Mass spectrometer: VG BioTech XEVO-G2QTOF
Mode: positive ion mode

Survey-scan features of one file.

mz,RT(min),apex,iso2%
609.162,5.86,6.9e2,-
493.195,5.86,1.4e2,-
466.181,5.90,7.0e1,-
171.079,6.01,9.8e1,-
509.182,6.02,9.1e2,-
497.242,6.08,2.1e2,-
624.198,6.08,1.1e2,-
497.227,6.09,2.5e2,-
525.228,6.11,1.8e2,-
622.202,6.11,8.1e1,-
623.232,6.12,3.2e1,-
497.230,6.13,1.5e2,-
447.175,6.23,3.8e1,-
511.188,6.23,3.8e2,-
513.197,6.23,6.6e1,-
632.191,6.24,5.8e1,-
674.229,6.24,2.3e3,17
511.207,6.24,5.7e2,-
493.185,6.25,6.5e2,-
656.214,6.25,7.7e1,-
511.197,6.25,8.8e2,-
164.038,6.25,3.7e2,-
130.048,6.25,4.3e1,-
476.164,6.25,3.1e1,-
512.230,6.26,4.1e1,-
429.173,6.26,4.1e1,-
511.181,6.27,2.5e2,-
476.185,6.27,3.8e1,-
677.241,6.28,5.8e1,-
707.359,6.29,4.8e2,-
424.292,6.30,1.6e2,-
405.288,6.30,8.1e1,-
250.131,6.41,4.0e1,-
466.232,6.41,8.3e1,-
153.091,6.43,2.3e1,-
197.089,6.58,4.6e1,-
493.187,6.59,2.6e2,-
492.168,6.59,2.4e2,-
187.075,6.59,9.3e1,-
133.062,6.59,4.7e1,-
316.139,6.59,2.4e1,-
195.086,6.60,4.5e1,-
423.152,6.60,3.8e1,-
465.150,6.61,3.5e2,-
528.186,6.61,2.9e2,-
437.163,6.61,6.0e1,-
135.044,6.61,5.5e1,-
527.191,6.62,4.4e3,6
509.181,6.62,2.7e3,8
491.168,6.62,7.2e2,-
171.078,6.62,1.6e2,-
157.103,6.63,4.0e1,-
491.180,6.68,5.6e1,-
475.176,7.69,3.8e2,-
494.176,7.69,3.2e2,-
493.185,7.70,2.1e3,7
171.078,7.70,1.3e2,-
143.085,7.70,1.2e2,-
447.182,7.70,1.2e2,-
313.158,7.70,9.3e1,-
431.182,7.70,3.9e1,-
161.093,7.70,2.0e1,-
429.178,7.71,2.0e2,-
121.068,7.71,5.1e1,-
237.091,7.71,3.4e1,-
511.195,7.72,3.5e3,8
171.082,7.72,1.0e2,-
131.084,7.72,8.8e1,-
433.174,7.72,6.8e1,-
223.076,7.72,6.7e1,-
452.165,7.72,2.7e1,-
451.176,7.72,2.1e2,-
315.139,7.72,8.3e1,-
183.085,7.72,4.5e1,-
477.184,7.72,2.2e1,-
185.095,7.73,8.1e1,-
155.083,7.73,7.5e1,-
493.206,7.77,4.5e1,-
267.267,10.88,7.7e1,-
95.084,10.88,6.8e1,-
621.272,11.09,4.8e3,-
561.248,11.09,1.1e3,-
593.255,11.09,7.7e1,-
447.229,11.09,7.4e1,-
533.255,11.10,2.8e2,-
475.217,11.11,9.0e1,-
533.256,11.18,4.5e2,-
595.287,11.18,2.8e2,-
534.250,11.18,1.1e2,-
593.227,11.19,7.8e1,-
93.068,11.23,4.2e1,-
224.162,11.34,3.1e2,-
124.114,11.35,8.9e1,-
548.269,11.38,5.8e2,-
459.215,11.38,1.5e2,-
607.291,11.39,1.1e4,-
460.231,11.39,3.5e2,-
548.290,11.39,2.9e2,-
610.304,11.39,1.6e2,-
549.285,11.39,4.7e1,-
609.315,11.40,4.8e2,-
608.240,11.40,8.5e1,-
124.110,11.57,9.7e1,-
124.113,11.68,1.7e2,-
225.170,11.72,3.8e1,-
224.169,11.73,1.1e2,-
124.115,11.79,1.0e2,-
124.115,11.98,5.9e1,-
149.929,12.18,2.4e2,-
224.164,12.26,1.4e2,-
124.112,12.28,7.8e1,-
124.111,12.44,1.2e2,-
224.160,12.45,1.3e2,-
224.150,12.57,4.1e1,-
224.168,12.60,2.2e2,-
124.112,12.62,8.3e1,-
224.164,12.63,1.7e2,-
97.965,13.15,4.3e1,-
97.969,13.22,9.5e1,-
97.968,13.42,4.1e1,-
97.969,13.57,5.1e1,-
97.971,13.82,5.9e1,-
97.971,14.30,3.8e1,-
